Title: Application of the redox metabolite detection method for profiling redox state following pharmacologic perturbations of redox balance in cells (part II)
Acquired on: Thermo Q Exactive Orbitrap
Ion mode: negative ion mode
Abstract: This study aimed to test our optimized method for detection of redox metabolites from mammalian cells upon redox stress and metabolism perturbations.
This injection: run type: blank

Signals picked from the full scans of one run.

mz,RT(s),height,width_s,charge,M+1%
156.067,206,3.0e4,11,-,-
166.041,206,2.9e4,15,-,-
366.941,206,2.6e4,9,-,-
82.030,206,2.5e4,13,-,-
241.181,206,2.3e4,7,-,-
355.874,206,2.1e4,7,-,-
225.161,206,2.1e4,15,-,-
241.057,206,2.0e4,7,-,-
539.914,206,2.0e4,9,-,-
490.303,206,1.9e4,22,-,-
243.124,206,1.7e4,7,-,-
351.162,207,1.8e4,9,-,-
140.072,208,3.9e4,20,-,-
229.935,208,3.5e4,8,-,-
397.227,208,3.4e4,28,-,-
186.115,208,3.3e4,33,-,-
170.083,208,3.1e4,24,-,-
115.007,208,2.9e4,15,-,-
379.882,208,2.8e4,4,-,-
256.927,208,2.6e4,7,-,-
326.852,208,2.3e4,9,-,-
234.150,208,2.2e4,7,-,-
257.038,208,2.2e4,7,-,-
238.870,208,1.8e4,9,-,-
305.213,208,1.8e4,15,-,-
97.030,211,3.4e4,44,-,-
243.160,211,2.7e4,20,-,-
423.222,211,2.7e4,11,-,-
213.113,211,2.5e4,13,-,-
239.202,211,2.5e4,24,-,-
232.925,211,2.3e4,14,-,-
228.161,211,2.2e4,28,-,-
111.009,211,2.1e4,11,-,-
335.900,211,1.9e4,24,-,-
417.134,211,1.9e4,7,-,-
429.323,211,1.9e4,13,-,-
251.129,211,1.9e4,7,-,-
309.280,211,1.8e4,7,-,-
343.213,211,1.8e4,11,-,-
295.167,211,1.8e4,7,-,-
515.288,211,1.7e4,13,-,-
96.009,213,2.9e4,11,-,-
122.025,213,2.9e4,15,-,-
273.917,213,2.7e4,7,-,-
321.211,213,2.7e4,7,-,-
227.093,213,2.5e4,15,-,-
471.141,213,2.4e4,17,-,-
288.887,213,2.3e4,9,-,-
540.820,213,2.2e4,9,-,-
226.181,213,2.1e4,11,-,-
263.165,213,2.0e4,11,-,-
295.207,213,1.9e4,26,-,-
237.150,213,1.8e4,11,-,-
159.030,215,3.4e4,11,-,-
187.134,215,3.4e4,26,-,-
112.040,215,3.3e4,35,-,-
267.160,215,2.8e4,13,-,-
227.165,215,2.4e4,12,-,-
246.904,215,2.4e4,9,-,-
299.044,215,2.4e4,17,-,-
366.941,215,2.2e4,17,-,-
321.174,215,2.1e4,11,-,-
184.106,215,2.0e4,11,-,-
310.178,215,1.9e4,7,-,-
241.108,215,1.8e4,13,-,-
225.113,215,1.7e4,7,-,-
132.930,217,3.3e4,63,-,-
240.871,217,3.0e4,23,-,-
85.004,217,2.8e4,9,-,-
93.018,217,2.7e4,26,-,-
234.150,217,2.5e4,17,-,-
315.056,217,2.5e4,20,-,-
257.968,217,2.4e4,11,-,-
243.088,217,2.3e4,11,-,-
229.072,217,2.3e4,12,-,-
450.831,217,2.1e4,4,-,-
248.582,217,2.1e4,9,-,-
225.161,217,1.9e4,7,-,-
220.887,217,1.8e4,8,-,-
221.150,217,1.8e4,15,-,-
280.236,218,2.9e4,46,-,-
323.169,219,3.3e4,9,-,-
96.985,219,3.2e4,15,-,-
158.082,219,2.7e4,17,-,-
209.091,219,2.5e4,11,-,-
283.192,219,2.5e4,4,-,-
305.212,219,2.4e4,4,-,-
326.852,219,2.3e4,17,-,-
235.155,219,2.0e4,13,-,-
229.109,219,1.9e4,7,-,-
313.015,219,1.9e4,11,-,-
381.028,219,1.8e4,7,-,-
307.195,219,1.7e4,7,-,-
231.175,222,2.5e4,13,-,-
367.883,222,2.4e4,7,-,-
352.004,222,1.8e4,9,-,-
299.099,222,1.8e4,17,-,-
211.171,224,3.0e4,9,-,-
125.024,224,2.8e4,59,-,-
197.097,224,2.6e4,13,-,-
226.109,224,2.6e4,11,-,-
262.908,224,2.6e4,13,-,-
271.228,224,2.6e4,15,-,-
209.155,224,2.4e4,24,-,-
311.296,224,2.4e4,13,-,-
327.218,224,2.3e4,13,-,-
237.150,224,2.3e4,7,-,-
180.030,224,2.2e4,11,-,-
236.079,224,2.0e4,7,-,-
121.066,224,2.0e4,9,-,-
556.795,224,1.8e4,7,-,-
114.936,226,2.8e4,11,-,-
283.256,226,2.6e4,7,-,-
401.292,226,2.6e4,15,-,-
316.141,226,2.5e4,9,-,-
93.019,226,2.4e4,15,-,-
219.114,226,2.2e4,11,-,-
454.317,226,2.2e4,9,-,-
235.182,226,1.8e4,9,-,-
367.359,226,1.7e4,11,-,-
221.150,226,1.7e4,11,-,-
178.096,228,3.6e4,39,-,-
341.207,228,3.5e4,52,-,-
267.161,228,3.5e4,7,-,-
293.143,228,3.1e4,48,-,-
313.910,228,2.5e4,13,-,-
227.093,228,2.4e4,13,-,-
243.124,228,2.4e4,11,-,-
445.318,228,2.0e4,7,-,-
332.174,228,1.8e4,9,-,-
256.927,228,1.8e4,7,-,-
298.247,228,1.8e4,7,-,-
263.165,228,1.8e4,7,-,-
223.109,230,2.5e4,7,-,-
243.180,230,2.3e4,4,-,-
261.134,230,2.2e4,17,-,-
328.156,230,1.9e4,13,-,-
132.030,232,3.6e4,20,-,-
192.103,232,3.0e4,31,-,-
372.067,232,2.8e4,26,-,-
232.925,232,2.5e4,13,-,-
79.957,232,2.4e4,9,-,-
267.144,232,2.4e4,50,-,-
167.054,232,2.4e4,22,-,-
241.073,232,2.1e4,4,-,-
379.882,232,2.1e4,9,-,-
260.880,232,1.9e4,13,-,-
241.181,232,1.9e4,13,-,-
255.240,232,1.7e4,9,-,-
238.870,232,1.7e4,4,-,-
441.253,232,1.7e4,7,-,-
179.072,235,3.5e4,22,-,-
165.056,235,3.5e4,39,-,-
166.016,235,3.4e4,15,-,-
323.169,235,3.1e4,20,-,-
186.158,235,3.0e4,35,-,-
225.161,235,2.0e4,15,-,-
127.897,235,1.8e4,9,-,-
297.280,235,1.8e4,17,-,-
255.087,235,1.7e4,7,-,-
225.114,235,1.7e4,11,-,-
252.169,235,1.7e4,7,-,-
96.989,237,3.8e4,20,-,-
186.115,237,3.5e4,15,-,-
165.027,237,3.1e4,9,-,-
522.322,237,3.0e4,9,-,-
137.967,237,2.7e4,11,-,-
242.104,237,2.6e4,17,-,-
111.009,237,2.4e4,11,-,-
173.958,237,2.4e4,20,-,-
236.079,237,2.0e4,9,-,-
229.072,237,1.9e4,9,-,-
310.178,237,1.8e4,4,-,-
213.077,239,3.3e4,63,-,-
244.985,239,3.2e4,46,-,-
159.030,239,3.1e4,24,-,-
140.981,239,3.0e4,22,-,-
262.153,239,2.9e4,7,-,-
313.910,239,2.6e4,7,-,-
122.025,239,2.6e4,13,-,-
277.145,239,2.6e4,7,-,-
237.150,239,2.4e4,15,-,-
269.139,239,2.3e4,15,-,-
221.150,239,2.1e4,11,-,-
239.093,239,1.8e4,11,-,-
272.922,241,3.0e4,10,-,-
215.129,241,2.9e4,22,-,-
137.097,241,2.6e4,11,-,-
126.092,241,2.6e4,9,-,-
355.873,241,2.3e4,4,-,-
343.213,241,2.3e4,7,-,-
311.296,241,2.2e4,9,-,-
227.093,241,2.2e4,13,-,-
179.035,241,2.1e4,9,-,-
539.914,241,2.1e4,7,-,-
180.030,241,2.0e4,9,-,-
532.926,241,1.9e4,11,-,-
257.140,241,1.8e4,9,-,-
243.088,241,1.8e4,11,-,-
378.987,241,1.8e4,7,-,-
231.176,241,1.7e4,9,-,-
423.235,241,1.7e4,9,-,-
178.977,243,3.5e4,17,-,-
88.040,243,3.2e4,17,-,-
224.166,243,2.5e4,15,-,-
321.107,243,2.5e4,11,-,-
499.921,243,2.3e4,33,-,-
256.927,243,2.3e4,7,-,-
285.207,243,1.9e4,13,-,-
386.183,243,1.9e4,11,-,-
450.831,243,1.9e4,7,-,-
471.142,243,1.8e4,17,-,-
286.891,246,2.7e4,7,-,-
385.074,246,2.5e4,9,-,-
127.897,246,2.2e4,9,-,-
139.007,246,2.2e4,15,-,-
255.124,246,2.2e4,9,-,-
225.161,246,2.2e4,17,-,-
332.959,246,2.1e4,11,-,-
259.106,246,2.1e4,11,-,-
381.028,246,2.0e4,22,-,-
261.134,246,1.9e4,11,-,-
223.171,246,1.8e4,9,-,-
123.045,248,3.0e4,13,-,-
295.207,248,2.6e4,17,-,-
326.852,248,2.4e4,13,-,-
83.050,248,2.2e4,11,-,-
110.025,248,2.0e4,11,-,-
246.904,248,2.0e4,7,-,-
408.855,248,1.9e4,9,-,-
366.845,248,1.8e4,20,-,-
239.166,248,1.8e4,7,-,-
295.907,250,2.8e4,22,-,-
79.957,250,2.7e4,13,-,-
219.114,250,2.1e4,9,-,-
243.179,250,2.0e4,9,-,-
230.936,250,1.9e4,20,-,-
328.155,250,1.9e4,11,-,-
241.072,251,1.7e4,7,-,-
116.072,252,3.4e4,57,-,-
262.908,252,2.5e4,31,-,-
180.990,252,2.3e4,15,-,-
226.109,252,2.3e4,7,-,-
226.181,252,2.0e4,35,-,-
221.182,252,2.0e4,11,-,-
352.004,252,2.0e4,7,-,-
241.181,252,2.0e4,7,-,-
231.088,252,1.8e4,13,-,-
310.178,252,1.7e4,7,-,-
270.252,254,2.4e4,20,-,-
111.009,254,2.4e4,9,-,-
239.067,254,2.4e4,9,-,-
640.780,254,2.3e4,9,-,-
337.184,254,2.2e4,7,-,-
85.004,254,2.1e4,15,-,-
329.234,254,2.1e4,11,-,-
228.161,254,2.0e4,22,-,-
512.833,254,2.0e4,7,-,-
260.880,254,2.0e4,17,-,-
225.113,254,2.0e4,15,-,-
197.097,254,1.9e4,11,-,-
457.126,254,1.9e4,9,-,-
299.260,254,1.8e4,4,-,-
556.797,254,1.8e4,7,-,-
243.124,254,1.8e4,7,-,-
314.168,254,1.8e4,7,-,-
297.280,254,1.7e4,13,-,-
249.023,256,3.0e4,13,-,-
328.169,256,2.7e4,28,-,-
257.968,256,2.5e4,33,-,-
123.009,256,2.4e4,9,-,-
356.192,256,2.2e4,7,-,-
444.199,256,1.8e4,13,-,-
454.318,256,1.8e4,7,-,-
132.929,259,3.9e4,35,-,-
268.119,259,3.1e4,9,-,-
186.115,259,3.0e4,28,-,-
490.875,259,2.5e4,7,-,-
286.890,259,2.4e4,9,-,-
74.033,259,2.3e4,9,-,-
271.228,259,2.2e4,20,-,-
180.958,259,2.2e4,11,-,-
321.211,259,2.0e4,20,-,-
492.874,259,1.9e4,11,-,-
365.177,259,1.9e4,7,-,-
611.959,259,1.8e4,17,-,-
355.099,259,1.7e4,9,-,-
213.012,261,3.6e4,24,-,-
262.145,261,3.4e4,9,-,-
280.236,261,3.4e4,17,-,-
223.798,261,3.4e4,10,-,-
215.129,261,3.3e4,41,-,-
227.093,261,3.3e4,17,-,-
226.181,261,3.1e4,7,-,-
160.950,261,2.6e4,15,-,-
257.240,261,2.5e4,15,-,-
227.165,261,2.4e4,20,-,-
273.917,261,2.4e4,33,-,-
234.150,261,2.3e4,7,-,-
243.087,261,1.8e4,13,-,-
366.941,261,1.8e4,7,-,-
207.103,263,3.2e4,33,-,-
156.067,263,2.9e4,44,-,-
139.040,263,2.8e4,35,-,-
165.092,263,2.7e4,28,-,-
82.030,263,2.7e4,13,-,-
309.154,263,2.6e4,11,-,-
232.925,263,2.4e4,11,-,-
328.184,263,2.2e4,7,-,-
153.042,263,2.2e4,37,-,-
248.582,263,2.1e4,4,-,-
652.791,263,2.0e4,7,-,-
241.108,263,1.8e4,13,-,-
299.027,263,1.7e4,13,-,-
178.096,265,3.3e4,33,-,-
187.134,265,3.3e4,41,-,-
173.958,265,3.0e4,20,-,-
145.984,265,2.8e4,39,-,-
166.016,265,2.6e4,15,-,-
88.040,265,2.6e4,9,-,-
241.072,265,2.3e4,9,-,-
225.161,265,2.1e4,20,-,-
235.182,265,1.9e4,15,-,-
523.254,265,1.9e4,4,-,-
221.182,265,1.8e4,7,-,-
296.908,265,1.8e4,7,-,-
367.359,265,1.8e4,33,-,-
310.177,265,1.8e4,9,-,-
96.989,267,3.9e4,24,-,-
101.981,267,3.5e4,66,-,-
283.256,267,3.1e4,4,-,-
116.035,267,3.1e4,15,-,-
166.041,267,3.0e4,57,-,-
337.331,267,3.0e4,74,-,-
125.025,267,2.8e4,11,-,-
293.143,267,2.7e4,35,-,-
278.176,267,2.5e4,20,-,-
239.202,267,2.4e4,28,-,-
126.093,267,2.4e4,22,-,-
123.045,267,2.4e4,15,-,-
239.165,267,2.1e4,15,-,-
326.852,267,2.1e4,7,-,-
261.134,267,2.0e4,24,-,-
356.192,267,2.0e4,11,-,-
221.150,267,1.9e4,4,-,-
223.170,267,1.9e4,7,-,-
246.904,267,1.9e4,13,-,-
132.030,270,3.1e4,31,-,-
139.007,270,2.6e4,13,-,-
283.256,270,2.6e4,13,-,-
262.153,270,2.6e4,7,-,-
313.239,270,2.5e4,28,-,-
93.001,270,2.2e4,15,-,-
351.162,270,1.9e4,7,-,-
325.158,270,1.9e4,7,-,-
85.004,272,2.9e4,26,-,-
230.155,272,2.0e4,9,-,-
379.882,272,1.9e4,7,-,-
295.207,272,1.9e4,7,-,-
260.129,273,3.6e4,24,-,-
221.082,274,2.9e4,8,-,-
241.181,274,2.6e4,7,-,-
611.959,274,2.2e4,15,-,-
355.874,274,2.0e4,4,-,-
315.056,274,1.9e4,20,-,-
332.959,274,1.9e4,11,-,-
267.144,274,1.8e4,9,-,-
311.296,274,1.8e4,9,-,-
239.093,274,1.8e4,13,-,-
321.174,274,1.7e4,11,-,-
306.986,275,3.1e4,13,-,-
236.079,275,1.7e4,17,-,-
236.105,276,3.4e4,35,-,-
93.019,276,3.4e4,15,-,-
244.986,276,3.4e4,9,-,-
186.158,276,2.9e4,11,-,-
179.072,276,2.8e4,13,-,-
177.056,276,2.6e4,13,-,-
335.900,276,2.5e4,13,-,-
492.872,276,2.4e4,7,-,-
194.906,276,2.2e4,9,-,-
385.074,276,2.1e4,20,-,-
162.894,276,1.9e4,9,-,-
259.106,276,1.8e4,11,-,-
105.960,278,3.9e4,44,-,-
298.047,278,3.2e4,7,-,-
240.144,278,3.1e4,10,-,-
193.087,278,2.8e4,9,-,-
228.161,278,2.7e4,7,-,-
215.093,278,2.7e4,28,-,-
257.240,278,2.5e4,9,-,-
444.199,278,2.2e4,31,-,-
241.108,278,1.9e4,7,-,-
224.028,278,1.8e4,7,-,-
419.302,278,1.8e4,7,-,-
150.963,278,1.8e4,9,-,-
230.936,278,1.7e4,7,-,-
238.122,278,1.7e4,8,-,-
556.797,278,1.7e4,13,-,-
456.940,278,1.7e4,12,-,-
